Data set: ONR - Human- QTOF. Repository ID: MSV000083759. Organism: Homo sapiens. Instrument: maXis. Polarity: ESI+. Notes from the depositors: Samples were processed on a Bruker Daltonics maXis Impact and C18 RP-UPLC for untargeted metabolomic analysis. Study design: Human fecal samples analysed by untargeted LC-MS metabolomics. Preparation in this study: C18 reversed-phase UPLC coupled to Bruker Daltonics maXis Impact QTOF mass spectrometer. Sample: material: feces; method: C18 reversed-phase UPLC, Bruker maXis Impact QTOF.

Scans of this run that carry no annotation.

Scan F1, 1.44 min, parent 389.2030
<Mz>389.203 146.094 267.134 140.069 144.065 316.101 162.059 117.055 303.166 233.071</Mz>
<i>100 12 5 5 5 4 4 4 3 3</i>

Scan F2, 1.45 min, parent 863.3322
<Mz>863.335 241.142 239.128 175.037 622.036</Mz>
<i>100 6 3 3 3</i>

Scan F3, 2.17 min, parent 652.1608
<Mz>230.043 445.107 231.044 291.084 446.117 227.090 440.152 227.054</Mz>
<i>100 20 16 12 6 6 6 5</i>

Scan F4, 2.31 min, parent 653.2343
<Mz>231.113 158.097 214.087 188.072 232.117 215.090 159.099 291.089</Mz>
<i>100 43 37 18 18 6 5 5</i>

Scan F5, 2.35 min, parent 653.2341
<Mz>231.114 158.097 214.087 188.071 232.116 159.100 130.064 215.086</Mz>
<i>100 67 41 22 18 10 6 5</i>

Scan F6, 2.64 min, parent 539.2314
<Mz>539.232 303.088 479.213 301.131 304.088 297.133 223.099 359.164 283.155 480.214</Mz>
<i>100 11 5 4 4 3 3 2 2 2</i>

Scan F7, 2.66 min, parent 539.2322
<Mz>539.232 303.086 479.209 301.127 151.041 521.232 267.121 480.214 359.165 522.231</Mz>
<i>100 11 6 5 3 3 2 2 2 2</i>

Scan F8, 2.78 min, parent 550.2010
<Mz>303.087 330.107 550.199 240.078 321.101 285.169 337.081 249.081 304.094 350.125</Mz>
<i>100 62 41 33 33 28 20 18 17 16</i>

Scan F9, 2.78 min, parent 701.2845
<Mz>701.283 423.152 435.151 467.187 644.013 483.158 521.221 127.039 463.163 269.096</Mz>
<i>100 7 5 4 4 3 3 2 2 2</i>

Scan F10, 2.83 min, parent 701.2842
<Mz>701.283 423.148 359.127 521.224 644.010 355.173 269.097 357.150 522.230 369.113</Mz>
<i>100 5 3 3 3 2 2 2 2 1</i>

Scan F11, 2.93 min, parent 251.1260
<Mz>251.125 151.122 249.160 149.059 125.060 91.056 129.070 185.081 98.975 169.050</Mz>
<i>100 51 21 9 8 8 7 6 6 5</i>

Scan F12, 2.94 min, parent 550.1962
<Mz>303.087 304.091 151.039 330.107</Mz>
<i>100 17 17 6</i>

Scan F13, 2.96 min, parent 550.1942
<Mz>303.087 304.090 151.039</Mz>
<i>100 19 18</i>

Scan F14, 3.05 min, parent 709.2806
<Mz>231.113 158.097 214.087 188.071 232.115 469.176 501.159 159.098 185.081 168.083</Mz>
<i>100 41 34 14 12 8 7 7 7 5</i>

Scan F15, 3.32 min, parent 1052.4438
<Mz>143.070 221.102 203.093 185.081 279.144 383.156 97.029 441.198 113.060 222.106</Mz>
<i>100 67 62 35 31 17 14 11 11 7</i>

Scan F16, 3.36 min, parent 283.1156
<Mz>283.115 265.142 281.136 172.061 144.067 266.142 123.082 159.078 247.132 145.100</Mz>
<i>100 88 26 14 8 8 6 5 5 5</i>

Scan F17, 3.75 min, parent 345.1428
<Mz>345.141 204.063 181.050 207.051 140.047 220.028 164.071 206.043 137.060 238.040</Mz>
<i>100 82 62 20 9 7 7 7 6 6</i>

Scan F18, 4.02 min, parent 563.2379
<Mz>301.096 319.107 245.070 263.081 227.060 285.132 302.101 320.111 305.137 563.239</Mz>
<i>100 97 28 22 19 16 14 14 11 8</i>

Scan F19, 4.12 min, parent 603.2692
<Mz>415.164 263.081 245.070 227.060 416.168 246.073 264.084 417.169</Mz>
<i>100 42 40 27 21 5 4 4</i>

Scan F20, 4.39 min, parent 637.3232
<Mz>344.173 343.166 637.323 345.177 166.087 319.165 301.155 469.258 512.241 273.161</Mz>
<i>100 65 40 20 18 16 15 15 13 12</i>

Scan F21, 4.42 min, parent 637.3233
<Mz>344.173 343.165 637.322 345.178 633.841 469.258 512.239 634.342 470.263 513.244</Mz>
<i>100 52 41 22 18 17 14 14 7 5</i>

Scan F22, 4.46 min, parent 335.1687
<Mz>257.129 285.124 243.114 229.135 258.132 215.082 286.126 303.134 228.091 212.108</Mz>
<i>100 58 26 24 14 9 9 9 8 8</i>

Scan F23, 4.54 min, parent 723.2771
<Mz>472.209 721.387 720.360 473.214 303.087 181.050 591.233 474.216 595.278 597.291</Mz>
<i>100 88 47 45 37 14 10 10 9 9</i>

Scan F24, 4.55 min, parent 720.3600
<Mz>472.209 591.234 720.360 473.214 181.050 439.187 467.157 314.103 592.237 466.151</Mz>
<i>100 57 47 42 26 25 23 21 13 12</i>

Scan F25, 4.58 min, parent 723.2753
<Mz>591.234 472.209 473.215 439.186 467.157 592.237 314.103 720.360 315.109 316.117</Mz>
<i>100 73 63 44 43 39 37 27 20 19</i>

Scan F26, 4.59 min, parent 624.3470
<Mz>622.029 466.235 467.240 540.007 591.318 468.247 592.321 477.990</Mz>
<i>100 36 23 12 11 11 4 4</i>

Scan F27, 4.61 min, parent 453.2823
<Mz>453.282 451.266 451.232 433.257 193.134 435.271 335.145 450.249 285.181 434.262</Mz>
<i>100 53 40 5 5 5 3 3 3 3</i>

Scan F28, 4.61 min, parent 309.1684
<Mz>309.168 263.082 292.228 264.085 206.084 265.178 281.092 235.088 207.091 293.232</Mz>
<i>100 97 21 15 15 9 9 7 6 6</i>

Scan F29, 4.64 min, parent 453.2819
<Mz>453.283 451.266 451.234 433.256 435.272 335.150 433.220 450.221 435.237</Mz>
<i>100 84 52 8 7 6 6 4 3</i>

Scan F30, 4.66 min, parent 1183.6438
<Mz>593.333 591.318 594.337 592.321 343.166 595.340</Mz>
<i>100 70 34 26 6 6</i>

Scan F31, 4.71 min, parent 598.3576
<Mz>470.266 345.182 595.349 471.269 596.352 346.184 472.272 166.087</Mz>
<i>100 68 63 35 33 17 6 5</i>

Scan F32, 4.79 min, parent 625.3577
<Mz>622.029 468.249 466.234 623.032 593.333 467.240 540.005 591.317 344.174 469.253</Mz>
<i>100 37 36 25 18 17 12 12 11 11</i>

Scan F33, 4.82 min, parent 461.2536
<Mz>99.045 461.247 389.231 119.086 197.134 121.102 157.101 247.170 159.117 133.102</Mz>
<i>100 83 82 75 69 64 61 61 60 55</i>

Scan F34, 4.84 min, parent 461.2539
<Mz>281.154 459.234 119.086 107.085 211.075 135.081 149.096 147.118 125.097 145.103</Mz>
<i>100 91 68 63 59 59 59 56 55 52</i>

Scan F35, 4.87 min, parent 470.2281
<Mz>345.145 346.148 467.263</Mz>
<i>100 23 8</i>

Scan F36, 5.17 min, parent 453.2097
<Mz>451.267 453.209 335.184 209.079 251.126 309.168 433.255 393.227 265.105 336.186</Mz>
<i>100 69 40 21 13 12 11 8 8 7</i>

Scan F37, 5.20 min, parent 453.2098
<Mz>453.210 451.267 209.078 335.183 251.126 309.169 433.258 450.254 265.106 291.159</Mz>
<i>100 28 5 4 4 4 3 2 1 1</i>

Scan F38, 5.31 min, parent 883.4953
<Mz>881.479 883.495 633.328 880.468 634.331 631.313 632.317 879.465 759.418 760.425</Mz>
<i>100 87 46 28 18 18 14 13 10 7</i>

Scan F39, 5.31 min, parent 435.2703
<Mz>435.271 433.220 433.256 417.261 291.195 418.263 293.136 251.128 347.218 235.094</Mz>
<i>100 26 23 13 5 3 3 3 2 2</i>

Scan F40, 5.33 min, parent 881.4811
<Mz>881.479 879.465 631.313 633.328 632.317 634.332 758.407 759.422 757.406 508.246</Mz>
<i>100 80 51 50 23 20 9 8 7 6</i>

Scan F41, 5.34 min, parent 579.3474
<Mz>579.349 577.334 463.266 521.310 576.320 465.285 542.399 560.403 523.324 419.242</Mz>
<i>100 68 10 8 8 7 5 4 4 4</i>

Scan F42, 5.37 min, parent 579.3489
<Mz>579.351 577.335 576.321 463.266 521.310 465.283 363.216 437.254 421.254 365.194</Mz>
<i>100 71 9 9 7 6 5 5 4 4</i>

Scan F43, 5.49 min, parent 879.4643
<Mz>879.463 877.449 629.298 630.303 755.389 756.395 754.382 753.374 631.309 682.362</Mz>
<i>100 61 43 22 16 11 8 8 8 8</i>

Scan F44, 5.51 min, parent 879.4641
<Mz>879.465 877.449 629.297 630.302 756.395 755.391 753.372 631.309 754.376 638.373</Mz>
<i>100 73 54 28 17 16 10 9 8 8</i>

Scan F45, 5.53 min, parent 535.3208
<Mz>535.323 533.306 533.280 177.055 517.315 419.207 532.296 379.210 309.167 145.029</Mz>
<i>100 57 43 17 6 6 6 5 5 5</i>

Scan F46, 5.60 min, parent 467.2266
<Mz>467.226 465.282 465.249 464.270 125.096 281.134 225.109 211.094 421.260 165.091</Mz>
<i>100 85 46 13 10 9 9 9 8 7</i>

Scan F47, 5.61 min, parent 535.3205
<Mz>535.322 533.306 379.209 419.238 419.206 532.297 377.195 477.284 191.105 393.222</Mz>
<i>100 65 11 7 6 6 6 6 5 5</i>

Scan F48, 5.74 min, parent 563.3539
<Mz>563.356 561.339 251.126 447.272 560.328 505.314 363.213 421.260 503.295 125.096</Mz>
<i>100 61 8 6 6 4 4 3 3 3</i>

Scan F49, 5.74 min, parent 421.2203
<Mz>419.242 421.223 233.115 211.096 418.228</Mz>
<i>100 29 12 5 5</i>

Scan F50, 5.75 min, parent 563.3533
<Mz>563.355 561.339 447.276 560.322 251.127 363.216 177.056 505.314 445.258 125.096</Mz>
<i>100 63 8 5 5 4 3 3 3 3</i>

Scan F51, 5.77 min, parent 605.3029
<Mz>301.155 603.348 227.128 302.160 245.140 213.112 171.101 125.095 305.148 602.334</Mz>
<i>100 55 34 26 24 15 14 12 12 11</i>

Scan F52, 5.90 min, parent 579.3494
<Mz>579.351 577.336 463.268 521.308 576.323 437.253 363.215 461.250 519.298 379.212</Mz>
<i>100 97 21 15 14 14 11 11 7 7</i>

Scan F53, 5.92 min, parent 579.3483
<Mz>579.349 577.335 463.267 576.325 437.250 521.308 363.215 461.249 519.293 193.121</Mz>
<i>100 97 21 15 14 13 12 9 8 7</i>

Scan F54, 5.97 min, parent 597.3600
<Mz>597.359 595.344 180.103 594.332 353.230 409.258 379.209 303.170 181.106 211.095</Mz>
<i>100 63 44 14 14 12 9 8 6 5</i>

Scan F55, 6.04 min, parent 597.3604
<Mz>597.361 595.344 409.184 211.096 594.334 437.216 379.209 579.348 227.129 479.261</Mz>
<i>100 32 7 5 5 4 4 3 3 2</i>

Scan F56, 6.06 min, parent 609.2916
<Mz>609.290 607.340 209.078 423.199 435.203 606.334 606.365 421.186 227.128 125.096</Mz>
<i>100 36 15 13 13 12 11 11 8 8</i>

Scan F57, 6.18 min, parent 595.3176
<Mz>593.330 595.316 592.320 344.173 407.208 245.138 227.128 209.079 379.209 125.098</Mz>
<i>100 79 18 11 10 10 9 8 8 7</i>

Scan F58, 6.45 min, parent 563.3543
<Mz>563.355 561.338 447.272 421.256 505.315 560.324 448.280 171.102 503.301 363.215</Mz>
<i>100 81 16 10 9 9 6 5 4 4</i>

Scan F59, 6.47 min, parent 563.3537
<Mz>563.354 561.339 447.274 421.257 560.326 505.315 363.215 227.128 445.258 377.229</Mz>
<i>100 80 14 11 9 7 6 5 5 4</i>

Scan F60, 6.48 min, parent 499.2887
<Mz>453.246 454.249 499.288 497.281 455.253</Mz>
<i>100 23 11 5 4</i>

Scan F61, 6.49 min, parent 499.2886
<Mz>453.246 454.250 499.289 497.269 497.308</Mz>
<i>100 22 10 6 4</i>

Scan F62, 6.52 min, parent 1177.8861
<Mz>357.280 358.283 375.290 785.592 786.596 339.269 376.293</Mz>
<i>100 26 21 18 10 6 5</i>

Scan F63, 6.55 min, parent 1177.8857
<Mz>357.280 358.283 375.290 785.593 786.597 339.270 376.293</Mz>
<i>100 26 18 14 8 6 5</i>

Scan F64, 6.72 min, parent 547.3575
<Mz>547.359 545.343 544.332 171.102 433.256 125.097 227.129 447.272 335.180 153.090</Mz>
<i>100 47 7 4 3 3 3 3 3 2</i>

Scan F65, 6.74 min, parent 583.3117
<Mz>581.330 583.310 455.226 580.352 439.232 227.129 423.235 339.251 171.101 456.228</Mz>
<i>100 61 39 20 18 16 13 10 8 8</i>

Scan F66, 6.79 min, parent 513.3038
<Mz>467.261 468.266 511.335 513.304 510.316</Mz>
<i>100 26 13 9 5</i>

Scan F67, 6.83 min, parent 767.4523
<Mz>767.447 765.436 764.423 227.129 579.347 365.234 437.214 171.103 455.226 165.091</Mz>
<i>100 56 15 13 10 7 7 5 5 4</i>

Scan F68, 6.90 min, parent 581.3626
<Mz>581.364 579.349 578.344 125.096 393.265 189.114 267.123 363.216 193.122 337.236</Mz>
<i>100 86 21 8 8 7 7 6 6 5</i>

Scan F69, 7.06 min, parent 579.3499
<Mz>579.349 577.334 275.125 162.055 576.353 576.328 208.062 190.050 361.196 391.246</Mz>
<i>100 65 19 19 12 12 11 9 7 7</i>

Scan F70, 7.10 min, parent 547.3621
<Mz>547.358 545.345 227.128 125.096 245.139 544.310 171.100 109.100 213.114 151.112</Mz>
<i>100 67 11 7 6 6 4 4 4 4</i>

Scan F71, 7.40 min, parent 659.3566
<Mz>365.136 366.140 657.397 317.209</Mz>
<i>100 20 8 5</i>

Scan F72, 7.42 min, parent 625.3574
<Mz>622.029 623.032 540.006 625.357 477.991 558.017</Mz>
<i>100 26 13 11 5 5</i>

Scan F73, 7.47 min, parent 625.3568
<Mz>622.028 623.031 625.356 540.007 477.991 558.017</Mz>
<i>100 26 25 14 5 4</i>

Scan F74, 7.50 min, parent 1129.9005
<Mz>359.295 360.299 341.285 323.274</Mz>
<i>100 27 14 5</i>

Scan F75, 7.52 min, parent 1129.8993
<Mz>359.295 360.298 341.285 323.273</Mz>
<i>100 28 15 6</i>

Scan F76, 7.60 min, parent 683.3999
<Mz>637.356 681.422 638.361 680.418 227.129 449.253 385.179 639.361 437.216 211.095</Mz>
<i>100 72 40 24 16 14 13 11 9 8</i>

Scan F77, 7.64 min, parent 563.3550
<Mz>561.395 563.356 561.340 560.348 227.127 267.119 447.268 267.158 193.125 547.362</Mz>
<i>100 79 62 6 5 4 4 4 4 4</i>

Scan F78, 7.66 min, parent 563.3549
<Mz>563.354 561.397 561.341 505.317 447.269 211.092 560.328 347.217 560.367 265.141</Mz>
<i>100 81 68 8 8 6 5 5 5 4</i>

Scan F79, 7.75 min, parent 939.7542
<Mz>639.487 640.491 357.232 339.221 375.242 641.493 345.238 358.235</Mz>
<i>100 42 28 14 13 9 7 5</i>

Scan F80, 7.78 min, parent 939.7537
<Mz>639.487 640.491 357.232 339.222 375.243 345.238 641.493 358.235</Mz>
<i>100 41 28 15 14 12 9 6</i>

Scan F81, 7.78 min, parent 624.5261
<Mz>323.256 622.029 324.260 540.006</Mz>
<i>100 39 20 5</i>

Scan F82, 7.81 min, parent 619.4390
<Mz>619.439 321.240 323.256 540.007 477.990 558.020 393.972 322.243 475.995 455.987</Mz>
<i>100 46 35 30 12 11 6 6 6 6</i>

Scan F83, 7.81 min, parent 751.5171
<Mz>751.516 749.442 748.431 748.473 227.130 451.303 565.371 449.297 437.213 451.280</Mz>
<i>100 14 3 3 1 1 1 1 1 1</i>

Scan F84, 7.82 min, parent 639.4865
<Mz>357.232 339.221 375.242 343.223 639.485 373.227 340.224 637.395 355.216 358.234</Mz>
<i>100 85 37 32 28 26 23 23 21 18</i>

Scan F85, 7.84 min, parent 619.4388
<Mz>619.439 321.240 540.006 477.990 558.019 323.256 322.243 475.994 393.970 455.988</Mz>
<i>100 28 27 9 7 6 6 5 5 5</i>

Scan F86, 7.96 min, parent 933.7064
<Mz>635.456 343.223 636.459 355.216 373.227 637.462 337.205</Mz>
<i>100 74 41 18 10 9 8</i>

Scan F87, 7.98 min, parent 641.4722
<Mz>343.222 344.226 345.205</Mz>
<i>100 21 17</i>

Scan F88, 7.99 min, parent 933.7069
<Mz>635.455 343.222 636.458 355.216 931.546 637.465 337.205 373.228 930.532 637.407</Mz>
<i>100 71 37 18 14 11 9 7 5 4</i>

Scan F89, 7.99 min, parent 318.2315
<Mz>109.100 95.087 83.086 81.069 135.113 97.101 133.099 141.128 219.132 209.122</Mz>
<i>100 70 48 46 44 41 41 40 39 35</i>

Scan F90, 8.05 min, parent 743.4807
<Mz>445.232 446.237 741.458 389.172 740.446</Mz>
<i>100 23 8 6 6</i>

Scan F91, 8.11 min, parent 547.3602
<Mz>547.358 545.403 545.345 227.129 544.328 228.135 343.224 161.133 335.222 435.278</Mz>
<i>100 65 53 6 4 3 3 3 3 3</i>

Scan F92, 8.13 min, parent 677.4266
<Mz>677.430 675.407 674.428 227.127 561.347 245.153 133.101 421.253 195.101 135.079</Mz>
<i>100 100 29 16 12 8 8 8 8 8</i>

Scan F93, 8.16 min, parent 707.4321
<Mz>705.427 707.438 704.445 227.128 519.335 163.111 171.104 211.093 291.195 155.104</Mz>
<i>100 93 32 15 10 8 8 8 8 8</i>

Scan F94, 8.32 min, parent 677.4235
<Mz>675.426 674.404 227.128 189.114 211.096 143.107 167.106 207.097 377.195 461.287</Mz>
<i>100 29 14 11 10 10 10 9 9 9</i>

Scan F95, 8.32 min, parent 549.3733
<Mz>549.373 547.360 509.278 546.348 521.250 510.282 522.260 433.205 431.275 531.362</Mz>
<i>100 98 24 18 10 8 7 5 4 4</i>

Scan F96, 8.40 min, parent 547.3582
<Mz>547.359 545.346 245.139 227.128 125.095 305.212 171.104 149.101 375.170 544.328</Mz>
<i>100 36 7 6 4 4 3 3 3 3</i>

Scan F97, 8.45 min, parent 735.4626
<Mz>735.470 733.461 732.448 227.130 211.095 439.228 437.212 717.445 121.106 153.090</Mz>
<i>100 65 22 10 8 8 7 7 7 6</i>

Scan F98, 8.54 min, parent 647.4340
<Mz>647.432 645.397 644.421 589.435 227.129 133.100 531.362 317.179 109.102 181.086</Mz>
<i>100 25 9 4 3 3 3 3 3 2</i>

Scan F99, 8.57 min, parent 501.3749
<Mz>501.375 499.344 109.102 135.119 123.042 114.055 499.305 123.118 483.351 239.235</Mz>
<i>100 9 6 5 4 4 4 3 3 3</i>

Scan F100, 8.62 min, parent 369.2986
<Mz>369.297 109.101 311.295 367.208 367.261 162.103</Mz>
<i>100 11 8 7 6 5</i>
